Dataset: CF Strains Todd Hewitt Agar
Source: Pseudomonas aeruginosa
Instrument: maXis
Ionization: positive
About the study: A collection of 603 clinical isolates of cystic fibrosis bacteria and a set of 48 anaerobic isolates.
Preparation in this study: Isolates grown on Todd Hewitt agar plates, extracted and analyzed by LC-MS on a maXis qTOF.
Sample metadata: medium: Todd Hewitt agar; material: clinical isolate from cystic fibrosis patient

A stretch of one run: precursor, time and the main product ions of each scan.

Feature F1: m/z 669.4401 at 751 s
Product m/z:
107.9691 158.9635 161.0180 198.9569 221.0423 226.9522 229.9528 241.0630 246.3106 284.2638 310.8857 310.9629 315.1309 511.5641 547.4307 643.4950 648.1223 669.4398
int:
99 136 105 91 96 243 101 87 96 101 87 94 94 101 99 88 90 999

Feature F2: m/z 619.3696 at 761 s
Product m/z:
132.9915 134.0183 158.9647 209.0185 216.9237 218.9176 310.3095 327.9920 355.1566 402.2978 449.2521 471.3307 515.3287 573.3597 616.5853 617.3759 617.4718 619.3680
int:
131 218 116 120 141 193 122 110 141 129 110 135 120 199 118 193 222 999

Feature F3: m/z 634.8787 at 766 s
Product m/z:
64.0818 89.0589 90.9752 134.0251 158.9570 161.0204 162.0538 184.8914 198.8614 211.1189 216.9208 226.9500 239.0269 349.9755 371.1922 409.3298 590.6765 633.3783
int:
193 206 190 206 466 187 181 195 173 170 237 999 184 187 170 173 167 159

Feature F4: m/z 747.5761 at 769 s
Product m/z:
117.0900 127.9936 128.0768 133.0810 150.9367 169.0492 214.0407 243.9420 257.9354 341.9116 488.3615 537.4039 578.5165 743.4942 745.4168 745.5335 745.5686 747.5731
int:
169 136 134 147 131 129 160 134 122 120 116 165 160 167 120 307 303 999

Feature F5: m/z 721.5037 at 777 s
Product m/z:
162.0600 164.9234 194.0771 215.1617 226.9507 258.1683 319.2020 512.5297 577.5154 607.3856 609.4091 663.4550 664.4511 675.4448 685.4373 686.4402 718.5596 719.5381
int:
100 76 83 81 178 79 71 83 122 140 72 100 85 106 999 111 95 105

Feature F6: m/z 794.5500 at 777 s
Product m/z:
129.1001 130.1578 131.1637 132.1041 158.9559 445.2578 487.3203 496.2769 499.2857 551.3306 552.3337 607.3917 608.3964 609.4008 645.2808 663.4537 664.4567 665.4682
int:
148 724 297 290 118 122 120 157 122 197 186 405 133 248 122 999 532 170

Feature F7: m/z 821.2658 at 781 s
Product m/z:
128.9015 143.0475 157.1091 159.0736 160.1031 162.0254 257.1118 306.8975 357.0110 538.2807 546.8929 618.4109 685.3130 686.3182 687.3157 706.3857 818.5005 819.5252
int:
53 46 53 55 48 46 52 51 49 51 51 46 999 473 230 48 71 49

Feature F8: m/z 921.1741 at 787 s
Product m/z:
86.9993 120.8698 255.2024 257.0890 258.0740 259.0337 259.0688 259.1136 260.1179 261.0820 261.1237 261.1655 264.1260 297.9886 685.0197 685.3162 686.3171 703.3314
int:
128 89 111 116 104 101 96 108 999 104 236 96 91 104 94 334 238 99
